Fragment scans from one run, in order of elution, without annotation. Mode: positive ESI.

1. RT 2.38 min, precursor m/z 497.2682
mz  rel. int.
70.0313  17
84.0496  4
86.0649  4
110.0439  5
112.0581  4
115.0592  5
120.0550  4
127.0607  42
128.0646  3
129.0767  12
133.0358  7
136.0522  4
143.0568  5
155.0587  64
156.0587  5
169.1118  4
171.0557  8
183.1290  4
189.0684  4
213.0689  18
226.1018  4
230.0974  100
231.1001  13
240.1550  6
244.1135  4
250.1415  4
268.1218  4
268.1523  4

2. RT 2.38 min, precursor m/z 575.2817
mz  rel. int.
70.0314  37
86.0292  11
115.0593  15
120.0539  48
127.0611  20
129.0765  27
155.0586  32
171.0555  25
185.0721  16
189.0679  21
198.1052  11
213.1070  13
216.0825  11
217.0654  16
217.1159  70
226.1028  38
229.1390  45
234.0925  12
244.1155  16
245.1140  45
268.1179  13
331.1519  59
332.1175  11
332.1548  13
376.1826  13
428.2079  100
429.2132  25
575.2812  36

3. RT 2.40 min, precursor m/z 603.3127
mz  rel. int.
70.0316  4
129.0764  3
130.0241  3
136.0512  9
147.0529  16
169.1121  13
171.0555  2
197.1097  20
198.1111  2
227.0864  5
233.1128  6
244.1140  100
245.1175  15
261.1093  6
360.1837  6
407.1857  9
408.1909  2
457.2397  3
504.2407  6
603.3130  25

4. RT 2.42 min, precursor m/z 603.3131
mz  rel. int.
70.0316  4
129.0763  3
130.0246  2
136.0505  9
147.0531  15
169.1125  12
197.1096  19
198.1116  2
227.0861  5
233.1125  6
244.1142  100
245.1170  12
261.1093  5
342.1732  2
360.1834  4
407.1864  8
408.1887  2
457.2385  3
504.2424  5
603.3124  22

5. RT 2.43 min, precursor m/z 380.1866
mz  rel. int.
70.0316  25
84.0127  19
102.0255  10
120.0541  8
129.0771  20
130.0247  65
147.0528  38
147.0899  21
167.0599  35
178.0301  14
183.1047  9
183.1293  14
185.0725  11
195.0574  29
196.0418  24
213.0701  18
217.1164  24
226.1391  12
227.0986  11
244.1506  72
255.0956  22
259.0607  10
264.1212  11
272.1219  100
273.1244  15
315.1671  56
316.1696  8
375.1731  45

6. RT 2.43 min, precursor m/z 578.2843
mz  rel. int.
70.0314  39
115.0595  21
120.0541  42
127.0607  22
129.0766  24
155.0587  26
171.0556  24
185.0728  31
189.0685  19
203.0837  17
216.0806  16
217.0656  17
217.1156  73
226.1020  50
229.1385  100
230.1401  15
245.1130  45
259.0612  18
268.1161  22
312.1802  23
331.1514  68
332.1163  25
376.1810  34
428.2085  82
429.2103  30
514.2807  21
575.2822  26
576.2817  17

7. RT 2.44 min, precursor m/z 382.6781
mz  rel. int.
70.0316  25
84.0130  18
84.0494  11
102.0262  12
129.0766  19
130.0246  33
130.0611  10
147.0527  19
147.0897  28
167.0598  51
178.0292  18
183.1293  11
185.0723  17
195.0573  33
196.0415  28
213.0694  19
217.1163  32
226.1384  15
227.0972  9
244.1503  100
245.1138  9
245.1535  12
255.0951  13
259.0598  13
264.1204  11
272.1225  60
315.1667  34
375.1732  23

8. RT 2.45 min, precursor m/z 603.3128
mz  rel. int.
70.0316  5
130.0248  2
136.0508  8
147.0532  15
169.1121  12
197.1098  19
198.1123  3
227.0866  5
233.1121  7
244.1142  100
245.1171  13
246.1189  2
261.1092  6
342.1718  2
360.1842  5
407.1850  10
408.1886  3
457.2381  2
504.2416  5
603.3130  23

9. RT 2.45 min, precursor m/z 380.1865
mz  rel. int.
70.0317  22
84.0127  15
84.0495  10
102.0260  11
120.0544  9
129.0767  22
130.0244  39
130.0612  10
147.0526  21
147.0894  27
167.0602  49
178.0298  20
185.0726  15
195.0576  39
196.0417  29
213.0694  17
217.1163  34
226.1390  14
244.1506  100
245.1128  10
245.1533  10
255.0948  13
259.0603  11
264.1198  10
272.1221  62
273.1241  10
315.1666  30
375.1735  24

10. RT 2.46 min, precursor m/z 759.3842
mz  rel. int.
115.0599  7
127.0610  15
129.0764  10
155.0584  12
171.0549  17
187.0888  7
189.0679  15
212.1214  6
217.1151  9
226.1025  10
226.1367  6
242.0986  7
244.1133  20
244.1499  19
268.1200  7
272.1208  7
286.1259  9
411.1803  6
414.1929  6
488.2809  9
495.2548  8
552.2758  8
570.2640  10
700.3680  11
742.3539  9
756.3822  8
757.3730  18
759.3845  100

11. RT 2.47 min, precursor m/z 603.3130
mz  rel. int.
70.0316  5
130.0246  3
136.0512  9
147.0531  18
169.1123  14
197.1098  19
198.1121  3
227.0862  5
233.1127  7
244.1142  100
245.1173  15
261.1096  6
342.1722  2
360.1828  4
407.1862  9
408.1886  2
504.2423  6
603.3131  22

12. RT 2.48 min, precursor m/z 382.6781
mz  rel. int.
70.0313  20
84.0132  11
84.0494  12
86.0648  9
102.0260  9
120.0542  8
129.0768  25
130.0246  10
130.0611  9
147.0526  8
147.0896  33
155.0589  8
167.0600  52
178.0299  17
183.1299  8
185.0723  15
195.0574  35
196.0424  26
213.0700  13
217.1159  40
226.1384  17
244.1504  100
245.1142  12
245.1526  14
259.0592  15
264.1198  9
272.1220  22
315.1661  10

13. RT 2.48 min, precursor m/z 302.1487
mz  rel. int.
70.0315  73
72.0476  23
84.0128  24
84.0499  6
86.0663  7
98.0306  10
101.0424  5
110.0440  7
115.0594  13
119.0228  7
120.0538  7
126.0287  8
129.0767  14
130.0246  60
136.0509  91
137.0517  11
147.0530  42
169.1124  100
170.1154  13
197.1101  99
198.1111  10
227.0863  42
233.1128  79
234.1165  9
236.1240  6
244.1142  48
245.1154  7
261.1096  28

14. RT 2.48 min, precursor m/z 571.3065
mz  rel. int.
70.0314  19
86.0286  6
86.0652  8
120.0540  8
127.0603  12
129.0773  14
133.0362  8
141.0778  7
155.0593  16
169.0754  9
171.0553  12
189.0674  11
197.1103  9
213.0697  14
215.1218  40
216.1241  6
217.1159  17
226.1023  26
230.0973  100
231.1002  12
243.1188  22
244.1151  9
245.1137  11
311.1972  8
329.1711  8
331.1503  11
428.2078  19
568.3076  7

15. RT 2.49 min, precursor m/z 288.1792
mz  rel. int.
70.0314  42
72.0479  22
84.0130  10
84.0492  36
86.0305  7
86.0651  29
110.0430  46
112.0602  12
115.0585  10
120.0540  41
128.0433  8
129.0765  100
130.0421  7
130.0792  10
156.0550  25
158.0702  7
162.0320  13
169.0840  7
170.0751  10
175.1001  22
176.0976  7
195.0674  8
195.0927  7
197.0828  7
197.1096  10
198.0582  8
228.1062  9
272.1606  8

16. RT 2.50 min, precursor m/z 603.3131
mz  rel. int.
70.0316  5
130.0246  3
136.0508  9
147.0531  16
169.1125  14
197.1098  19
198.1115  3
227.0862  5
233.1130  7
244.1141  100
245.1172  13
261.1100  6
342.1709  2
360.1829  4
407.1855  9
408.1885  2
457.2404  2
504.2415  4
603.3124  17

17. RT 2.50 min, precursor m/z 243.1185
mz  rel. int.
70.0315  3
84.0129  100
84.0493  3
85.0169  4
86.0652  60
87.0701  3
96.0151  3
97.0099  4
103.0252  2
105.0417  2
110.0428  3
120.0546  8
123.0001  6
129.0396  2
130.0248  3
132.0769  19
139.0322  6
152.0828  2
166.0469  4
167.0316  3
184.0591  4
192.0254  3
197.1090  11
199.0710  8
209.0590  3
227.0683  28

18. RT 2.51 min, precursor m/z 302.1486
mz  rel. int.
70.0313  87
72.0476  21
84.0126  23
84.0489  31
86.0653  25
98.0304  18
110.0428  29
112.0566  21
115.0608  17
120.0548  19
129.0759  54
130.0248  45
136.0513  100
144.0565  11
147.0526  52
155.0585  10
156.0548  10
157.1114  13
159.0694  11
169.1121  78
197.1095  93
215.0974  9
227.0880  42
233.1126  77
244.1142  56
261.1090  19
275.0563  11
293.0688  11

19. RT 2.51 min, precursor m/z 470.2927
mz  rel. int.
70.0313  21
84.0498  7
86.0287  5
86.0656  17
120.0544  6
127.0608  10
129.0769  17
130.0243  17
143.0937  5
147.0531  53
155.0590  16
169.1122  27
171.0551  9
183.1292  100
184.1326  14
189.0671  15
197.1103  9
211.1261  63
212.1295  10
226.1020  6
226.1384  6
244.1500  6
260.1461  27
302.1584  9
324.2176  5
357.2045  42
358.2068  8
470.2928  20

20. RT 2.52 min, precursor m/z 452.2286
mz  rel. int.
70.0314  27
72.0476  7
84.0500  12
86.0651  15
120.0542  15
129.0766  42
133.0358  46
136.0522  8
143.0937  18
153.0792  7
155.0592  8
166.0647  10
169.1117  7
171.0542  7
181.0769  7
183.1294  15
187.0880  9
189.0679  8
197.1098  9
201.1044  9
226.1005  8
240.1196  11
245.0808  32
258.1306  12
279.1211  100
280.1236  25
358.1713  10
415.1939  9

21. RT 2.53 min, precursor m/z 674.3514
mz  rel. int.
70.0315  3
143.0940  2
147.0529  11
171.0916  3
227.0862  4
233.1124  13
244.1139  100
245.1173  14
261.1090  8
268.1519  5
407.1855  5
504.2417  21
505.2446  7

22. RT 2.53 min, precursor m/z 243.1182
mz  rel. int.
84.0129  100
84.0490  4
85.0163  4
86.0651  58
96.9806  3
97.0096  5
98.0665  2
105.0415  4
110.0433  2
120.0546  5
123.0004  9
125.0150  2
129.0396  2
130.0247  2
132.0770  22
139.0328  4
152.0840  4
156.0611  2
166.0467  7
167.0298  7
182.0619  4
184.0586  7
192.0272  2
197.1098  8
199.0704  7
209.0579  5
227.0680  39
228.0710  2

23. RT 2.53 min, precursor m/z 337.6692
mz  rel. int.
70.0314  19
72.0475  13
84.0129  5
115.0590  3
120.0547  3
129.0764  4
130.0245  23
136.0511  19
137.0527  2
143.0938  65
144.0966  4
147.0529  49
148.0554  3
171.0915  10
197.1100  3
226.1037  2
227.0863  22
228.0898  3
233.1125  43
234.1159  6
244.1136  100
245.1171  10
261.1091  15
262.1122  2
268.1517  3

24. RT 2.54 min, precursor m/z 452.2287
mz  rel. int.
70.0321  43
84.0126  15
84.0498  24
86.0287  24
86.0652  42
115.0596  22
120.0547  42
127.0618  26
129.0768  100
133.0357  57
143.0571  17
143.0940  54
155.0589  29
157.0750  14
166.0652  22
171.0553  29
173.0714  50
183.1289  34
187.0884  45
189.0679  24
211.1263  17
215.1226  17
226.1030  25
235.0921  14
240.1192  22
244.1123  16
245.0803  50
279.1208  41

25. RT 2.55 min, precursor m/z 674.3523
mz  rel. int.
70.0313  3
143.0942  2
147.0530  11
171.0920  2
227.0864  4
233.1127  14
234.1161  2
244.1142  100
245.1171  13
261.1095  8
268.1521  5
407.1865  5
504.2423  19
505.2452  6

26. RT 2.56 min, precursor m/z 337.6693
mz  rel. int.
70.0315  20
72.0474  15
84.0131  4
115.0594  4
130.0245  26
136.0511  18
143.0939  61
144.0972  5
147.0532  51
148.0560  4
169.0765  2
171.0917  10
226.1032  2
227.0863  21
233.1125  44
234.1154  6
244.1140  100
245.1172  11
261.1089  16
262.1137  2
268.1522  2

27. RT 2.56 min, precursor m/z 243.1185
mz  rel. int.
70.0310  4
84.0128  100
84.0489  4
85.0167  5
86.0657  81
97.0106  7
98.0665  4
103.0248  3
105.0414  4
107.0202  4
110.0430  5
120.0538  12
122.9996  7
130.0251  5
132.0766  16
139.0354  4
156.0605  3
166.0477  5
167.0308  4
169.0560  5
170.0740  4
181.0566  4
182.0637  9
184.0588  8
192.0295  3
197.1108  12
199.0704  7
227.0689  31

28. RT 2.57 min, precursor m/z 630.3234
mz  rel. int.
70.0312  3
120.0537  3
129.0768  6
130.0250  2
147.0531  16
169.1122  2
183.1299  3
197.1097  4
211.1266  3
217.1023  7
222.1069  3
227.0864  7
240.1190  7
244.1140  100
245.1167  16
312.1812  4
318.1546  4
337.1776  3
359.1992  2
369.1838  8
387.1952  8
391.1898  10
392.1929  2
411.2537  6
456.2558  2
484.2509  4
627.3705  5
630.3239  28

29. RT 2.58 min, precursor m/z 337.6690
mz  rel. int.
70.0315  26
72.0476  17
84.0127  5
101.0426  2
115.0596  5
129.0760  2
130.0245  30
136.0509  21
137.0537  2
143.0941  74
144.0967  7
147.0529  59
148.0554  3
169.0760  2
171.0917  10
197.1093  2
226.1013  2
227.0863  24
228.0903  3
233.1125  47
234.1158  7
244.1139  100
245.1167  12
261.1091  17
262.1137  2
268.1521  3

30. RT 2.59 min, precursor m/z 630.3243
mz  rel. int.
70.0314  4
120.0546  3
129.0769  6
130.0250  3
147.0531  17
169.1121  4
183.1294  4
197.1097  7
211.1266  5
217.1020  12
222.1068  3
227.0866  6
240.1191  8
244.1141  100
245.1165  15
294.1694  3
310.2010  3
312.1813  8
318.1547  5
337.1773  3
369.1844  7
387.1955  7
391.1907  10
411.2536  10
484.2521  3
627.3704  7
628.3732  3
630.3245  26

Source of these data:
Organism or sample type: Staphylococcus sp.
Acquired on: impact HD
Preparation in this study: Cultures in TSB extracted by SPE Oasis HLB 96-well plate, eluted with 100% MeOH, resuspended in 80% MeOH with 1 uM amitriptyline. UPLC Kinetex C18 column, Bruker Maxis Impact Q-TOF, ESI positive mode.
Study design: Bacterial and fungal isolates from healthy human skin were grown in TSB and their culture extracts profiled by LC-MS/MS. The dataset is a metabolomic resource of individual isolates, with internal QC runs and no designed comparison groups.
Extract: SPE HLB, 100% MeOH elution
Medium: TSB
Material: culture extract of skin isolate
Setting: human skin isolate
Title: Human Skin Microbiome Isolates
